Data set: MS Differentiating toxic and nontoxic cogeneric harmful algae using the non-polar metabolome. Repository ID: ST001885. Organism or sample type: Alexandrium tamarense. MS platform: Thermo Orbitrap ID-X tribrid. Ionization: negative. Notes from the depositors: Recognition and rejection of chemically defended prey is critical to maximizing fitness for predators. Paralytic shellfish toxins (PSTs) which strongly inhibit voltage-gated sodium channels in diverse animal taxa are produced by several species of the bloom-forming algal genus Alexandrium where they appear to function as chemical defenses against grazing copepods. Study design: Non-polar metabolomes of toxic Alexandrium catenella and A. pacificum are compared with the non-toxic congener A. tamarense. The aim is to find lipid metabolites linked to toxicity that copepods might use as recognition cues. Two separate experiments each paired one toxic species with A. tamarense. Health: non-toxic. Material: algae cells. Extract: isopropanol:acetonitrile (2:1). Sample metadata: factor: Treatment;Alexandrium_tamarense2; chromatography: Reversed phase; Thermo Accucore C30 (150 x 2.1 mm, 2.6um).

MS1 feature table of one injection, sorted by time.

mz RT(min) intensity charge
174.956 6.46 1.8e5 -
823.646 6.46 1.8e5 1
567.499 6.46 1.7e5 -
919.689 6.46 1.6e5 -
1606.094 6.46 1.4e5 1
1523.112 6.46 1.2e5 -
593.082 6.46 1.0e5 -
1044.599 6.46 1.0e5 -
901.693 6.47 4.1e5 1
1001.506 6.47 4.0e5 1
1520.105 6.47 2.6e5 1
973.666 6.47 2.5e5 1
1262.019 6.47 2.1e5 1
1004.507 6.47 1.7e5 -
1169.918 6.47 1.2e5 1
751.515 6.48 3.2e5 1
1047.715 6.48 3.0e5 1
973.679 6.48 2.0e5 -
629.491 6.48 1.9e5 -
945.704 6.48 1.8e5 -
849.662 6.48 1.3e5 -
1208.029 6.48 1.2e5 1
1045.628 6.48 1.2e5 -
875.699 6.48 1.1e5 -
1287.039 6.48 1.1e5 -
713.528 6.48 1.1e5 -
1011.715 6.48 1.0e5 1
1234.044 6.49 4.4e5 1
248.961 6.49 2.9e5 -
949.678 6.49 2.0e5 1
706.680 6.49 1.5e5 -
543.504 6.49 1.5e5 -
895.704 6.49 1.4e5 -
1003.713 6.49 1.4e5 1
947.662 6.49 1.3e5 1
926.697 6.50 4.9e5 1
1288.035 6.50 3.8e5 1
755.539 6.50 3.0e5 1
876.626 6.50 2.1e5 1
1063.069 6.50 1.3e5 -
1062.066 6.50 1.2e5 -
825.641 6.51 4.4e5 1
801.662 6.51 4.1e5 -
1262.037 6.51 3.5e5 1
743.677 6.51 3.3e5 1
745.599 6.51 2.2e5 1
1028.605 6.51 2.1e5 -
779.616 6.51 1.4e5 1
970.708 6.51 1.3e5 -
1045.735 6.51 1.0e5 -
809.575 6.51 5.8e5 1
869.688 6.51 4.4e5 1
1039.602 6.51 3.4e5 1
705.677 6.51 2.8e5 -
665.536 6.51 2.8e5 1
993.704 6.51 2.3e5 1
851.677 6.51 1.7e5 -
723.578 6.51 1.4e5 -
713.557 6.51 1.2e5 -
937.699 6.51 1.0e5 -
791.583 6.52 6.2e5 1
825.662 6.52 4.4e5 1
877.608 6.52 4.4e5 1
951.709 6.52 3.9e5 1
988.493 6.52 3.8e5 1
802.665 6.52 3.5e5 1
1085.644 6.52 3.3e5 1
799.646 6.52 3.0e5 1
921.704 6.52 2.6e5 1
947.720 6.52 2.4e5 1
955.545 6.52 2.2e5 1
715.573 6.52 2.0e5 1
967.689 6.52 1.9e5 1
943.688 6.52 1.8e5 -
173.435 6.52 1.6e5 -
946.707 6.52 1.5e5 -
893.673 6.52 1.5e5 -
1029.741 6.52 1.5e5 -
358.994 6.52 1.3e5 -
1006.712 6.52 1.3e5 1
781.555 6.52 1.1e5 1
896.707 6.52 1.0e5 -
961.638 6.53 5.8e5 1
293.176 6.53 4.6e5 -
835.590 6.53 3.6e5 1
708.547 6.53 3.4e5 -
911.699 6.53 3.1e5 1
969.704 6.53 3.1e5 -
907.602 6.53 2.6e5 1
955.725 6.53 2.6e5 -
1084.729 6.53 2.5e5 1
963.715 6.53 2.1e5 1
808.578 6.53 2.1e5 -
689.536 6.53 2.0e5 -
995.720 6.53 2.0e5 -
1013.686 6.53 1.8e5 1
671.620 6.53 1.7e5 -
721.599 6.53 1.7e5 1
960.641 6.53 1.4e5 -
481.463 6.53 1.4e5 -
609.557 6.53 1.2e5 -
974.682 6.53 1.2e5 -
1063.702 6.53 1.2e5 1
596.562 6.53 1.2e5 -
1011.671 6.53 1.1e5 1
387.026 6.53 1.1e5 -
1019.720 6.53 1.0e5 -
750.518 6.53 1.0e5 -
733.543 6.54 4.9e5 1
719.532 6.54 3.1e5 1
1099.713 6.54 1.8e5 1
1349.820 6.54 1.7e5 1
673.526 6.54 1.4e5 -
563.540 6.54 1.4e5 1
732.547 6.54 1.3e5 -
467.448 6.54 1.3e5 -
1017.501 6.55 6.7e5 1
299.099 6.55 6.7e5 1
1395.348 6.55 6.0e5 1
345.104 6.55 3.3e5 -
1005.741 6.55 2.9e5 1
876.380 6.55 1.9e5 1
405.071 6.55 1.4e5 -
521.138 6.55 1.1e5 -
829.620 6.55 1.0e5 -
359.065 6.55 1.0e5 -
757.693 6.56 2.0e5 1
355.019 6.56 1.6e5 -
1358.747 6.57 4.6e5 1
605.551 6.57 3.1e5 1
961.715 6.57 1.7e5 1
168.836 6.57 1.6e5 -
777.625 6.57 1.3e5 -
1005.692 6.57 1.1e5 1
667.879 6.58 2.2e5 2
847.631 6.58 1.9e5 -
1423.871 6.58 1.4e5 1
479.091 6.58 1.2e5 -
943.464 6.58 1.1e5 -
1013.731 6.58 1.0e5 -
997.699 6.60 2.0e5 1
1123.747 6.61 3.7e5 1
1071.715 6.61 2.5e5 1
1205.896 6.61 1.0e5 -
845.688 6.62 1.8e5 1
1324.766 6.62 1.5e5 1
323.013 6.62 1.5e5 -
351.008 6.62 1.0e5 -
763.610 6.63 3.0e5 1
737.594 6.63 2.5e5 1
159.975 6.63 1.7e5 -
999.695 6.63 1.7e5 1
771.651 6.63 1.3e5 -
921.720 6.63 1.2e5 1
761.594 6.63 1.2e5 -
988.493 6.63 1.1e5 -
1052.492 6.63 1.1e5 1
1021.592 6.63 1.1e5 -
1025.587 6.63 1.1e5 1
1240.920 6.63 1.0e5 1
1053.618 6.63 3.5e5 1
170.833 6.63 2.3e5 -
859.667 6.63 1.8e5 1
1043.789 6.63 1.5e5 -
172.830 6.63 1.3e5 -
685.562 6.63 1.1e5 -
1023.715 6.63 1.1e5 1
1372.763 6.64 3.9e5 1
1149.762 6.64 2.8e5 1
1169.919 6.64 2.7e5 1
953.712 6.64 1.9e5 -
695.547 6.64 1.9e5 1
231.932 6.64 1.9e5 -
897.539 6.64 1.5e5 1
1437.887 6.64 1.4e5 1
1085.644 6.64 1.3e5 1
898.691 6.64 1.3e5 1
1033.724 6.64 1.3e5 1
927.697 6.64 1.2e5 -
433.012 6.64 1.2e5 -
1061.623 6.64 1.1e5 -
704.583 6.65 6.8e5 1
1073.731 6.65 4.6e5 1
1011.607 6.65 4.1e5 1
674.886 6.65 3.6e5 2
777.662 6.65 3.0e5 1
1005.597 6.65 1.9e5 1
1031.789 6.65 1.1e5 1
1025.730 6.65 1.1e5 -
851.677 6.66 2.3e5 1
1079.714 6.66 1.9e5 -
805.632 6.66 1.8e5 1
954.532 6.66 1.5e5 -
969.524 6.66 1.5e5 -
1168.811 6.66 1.3e5 1
989.731 6.67 2.0e5 1
1029.538 6.67 1.9e5 1
195.811 6.67 1.6e5 -
197.808 6.68 2.3e5 -
844.595 6.68 2.0e5 -
199.805 6.68 1.2e5 -
737.573 6.68 1.2e5 -
1410.898 6.69 2.1e5 -
924.707 6.69 1.6e5 1
1039.702 6.69 1.1e5 1
954.711 6.69 1.0e5 -
799.646 6.70 5.3e5 1
1469.367 6.70 4.6e5 1
1039.746 6.70 4.0e5 1
1359.879 6.71 4.0e5 1
1483.944 6.71 2.4e5 1
971.720 6.71 2.2e5 1
1987.433 6.71 1.9e5 1
1182.827 6.72 1.2e5 1
1270.824 6.73 5.0e5 1
946.692 6.73 4.3e5 1
724.610 6.73 3.2e5 1
1021.736 6.74 4.7e5 1
705.576 6.74 4.0e5 1
1047.752 6.74 1.2e5 1
997.735 6.74 1.0e5 -
1045.805 6.75 5.0e5 1
1104.748 6.75 2.5e5 1
903.636 6.75 1.8e5 1
1001.697 6.75 5.6e5 1
856.689 6.75 3.8e5 1
1030.540 6.75 1.5e5 1
1566.967 6.75 1.2e5 -
1119.779 6.75 1.1e5 1
1409.895 6.76 6.7e5 1
901.549 6.76 4.4e5 1
720.371 6.76 2.7e5 1
1071.820 6.76 1.8e5 1
1654.294 6.76 1.2e5 -
861.683 6.77 4.4e5 1
1543.387 6.78 4.3e5 1
785.575 6.78 2.5e5 1
1102.766 6.78 2.0e5 1
1055.697 6.78 1.8e5 -
939.715 6.78 1.3e5 1
527.448 6.78 1.2e5 -
1089.482 6.78 1.1e5 -
1143.734 6.78 1.1e5 -
905.640 6.79 3.3e5 1
741.568 6.79 1.8e5 -
1001.710 6.79 1.2e5 1
1281.832 6.80 3.4e5 1
1309.863 6.80 3.2e5 1
1033.724 6.80 2.6e5 1
959.740 6.80 1.3e5 -
803.605 6.80 1.1e5 1
1056.700 6.81 1.1e5 -
1193.750 6.82 5.4e5 1
965.731 6.82 1.8e5 1
944.742 6.82 1.1e5 1
231.932 6.83 2.2e5 -
947.720 6.83 2.2e5 1
747.724 6.83 2.1e5 1
738.626 6.83 2.1e5 1
643.532 6.83 1.9e5 -
955.740 6.83 1.8e5 1
938.723 6.83 1.1e5 -
856.712 6.83 1.1e5 -
1158.756 6.83 1.0e5 -
827.677 6.84 5.0e5 1
977.710 6.84 2.9e5 1
1005.756 6.84 2.8e5 1
1056.773 6.84 2.4e5 1
921.704 6.84 2.3e5 1
991.746 6.84 2.2e5 1
957.683 6.84 2.2e5 1
158.975 6.84 2.1e5 -
815.575 6.84 1.8e5 -
1093.719 6.84 1.7e5 1
1007.697 6.84 1.4e5 1
173.435 6.84 1.3e5 -
1292.068 6.84 1.3e5 1
933.683 6.84 1.2e5 -
701.549 6.84 1.2e5 -
467.448 6.84 1.2e5 -
1722.303 6.84 1.1e5 1
717.713 6.85 3.8e5 1
711.559 6.85 3.7e5 1
641.536 6.85 2.1e5 -
999.750 6.85 1.4e5 1
805.656 6.85 1.2e5 1
523.511 6.85 1.1e5 -
765.622 6.85 1.1e5 1
710.562 6.85 1.0e5 -
293.176 6.86 4.6e5 1
1183.768 6.86 4.3e5 1
1196.842 6.86 2.0e5 1
495.479 6.86 1.4e5 -
914.731 6.86 1.2e5 -
509.495 6.86 1.1e5 1
900.707 6.86 1.1e5 -
1171.732 6.87 3.9e5 1
1617.405 6.87 3.4e5 1
607.578 6.87 2.9e5 1
917.652 6.87 1.8e5 1
1057.712 6.87 1.8e5 1
1177.794 6.88 3.2e5 1
1335.879 6.88 2.9e5 1
880.712 6.88 2.5e5 -
1127.777 6.88 5.5e5 1
1027.725 6.88 4.5e5 1
1222.858 6.88 4.5e5 1
926.723 6.88 3.2e5 1
1077.762 6.89 4.5e5 1
905.725 6.90 2.6e5 1
1071.701 6.90 2.0e5 1
1106.789 6.90 1.5e5 1
1132.769 6.90 1.3e5 1
952.738 6.90 1.3e5 1
879.709 6.91 3.9e5 -
805.693 6.91 2.4e5 1
1053.740 6.91 1.6e5 1
1210.858 6.92 3.6e5 1
1052.791 6.92 1.7e5 1
779.599 6.92 1.1e5 1
1012.761 6.92 1.1e5 -
1205.799 6.92 1.0e5 -
345.104 6.93 3.1e5 -
859.751 6.93 2.3e5 1
1691.424 6.93 2.2e5 1
1012.574 6.93 1.4e5 -
697.580 6.93 1.2e5 -
894.370 6.94 6.1e5 1
1236.873 6.94 5.8e5 1
1031.744 6.94 3.1e5 1
1073.836 6.94 3.0e5 1
1222.909 6.94 2.8e5 1
959.699 6.94 2.4e5 1
869.559 6.94 1.5e5 1
885.767 6.95 1.6e5 1
953.710 6.97 1.3e5 1
248.961 6.97 1.2e5 -
1011.571 6.98 2.4e5 -
985.714 6.98 2.0e5 1
1080.822 6.98 1.7e5 -
952.708 6.98 1.1e5 -
1262.940 6.99 1.9e5 1
829.693 6.99 1.3e5 1
1061.755 6.99 1.2e5 1
1337.893 6.99 1.0e5 1
752.641 7.00 1.4e5 1
1003.746 7.00 1.3e5 1
956.742 7.00 1.1e5 -
940.738 7.00 1.0e5 -
1537.900 7.00 5.5e5 1
1014.775 7.00 2.0e5 1
1036.783 7.00 1.6e5 1
889.714 7.00 1.4e5 1
1135.768 7.00 1.1e5 -
768.446 7.00 1.0e5 2
944.736 7.01 2.9e5 1
1765.443 7.01 2.3e5 1
993.762 7.02 1.7e5 1
1121.750 7.03 4.1e5 1
1094.838 7.03 2.5e5 1
665.620 7.03 1.1e5 1
945.683 7.04 4.0e5 1
748.403 7.04 2.0e5 -
1147.765 7.04 1.5e5 1
1185.784 7.05 4.0e5 1
831.709 7.05 1.5e5 1
1105.794 7.06 2.6e5 1
975.751 7.06 1.8e5 1
924.730 7.06 1.7e5 1
1131.776 7.06 1.4e5 1
1028.791 7.07 5.8e5 1
1231.841 7.08 2.9e5 1
1839.462 7.08 2.0e5 1
1273.812 7.08 1.4e5 1
1111.768 7.09 2.2e5 1
1099.732 7.09 1.4e5 1
954.754 7.09 1.4e5 1
759.760 7.09 1.1e5 -
1108.853 7.10 1.9e5 -
958.751 7.10 1.0e5 1
1034.789 7.11 4.2e5 1
1057.760 7.11 1.1e5 -
1137.783 7.11 1.1e5 1
1009.713 7.11 1.0e5 1
1011.730 7.12 1.2e5 1
933.756 7.12 3.0e5 1
712.578 7.12 1.6e5 -
669.567 7.12 1.1e5 -
926.746 7.13 3.2e5 1
609.594 7.13 3.0e5 1
1060.804 7.13 2.3e5 1
881.724 7.13 1.8e5 1
1914.481 7.14 2.4e5 1
887.783 7.14 2.3e5 1
957.725 7.14 1.5e5 1
1913.481 7.14 1.1e5 -
913.798 7.15 1.5e5 1
1162.825 7.15 1.2e5 1
944.735 7.15 1.1e5 1
1060.768 7.16 2.6e5 1
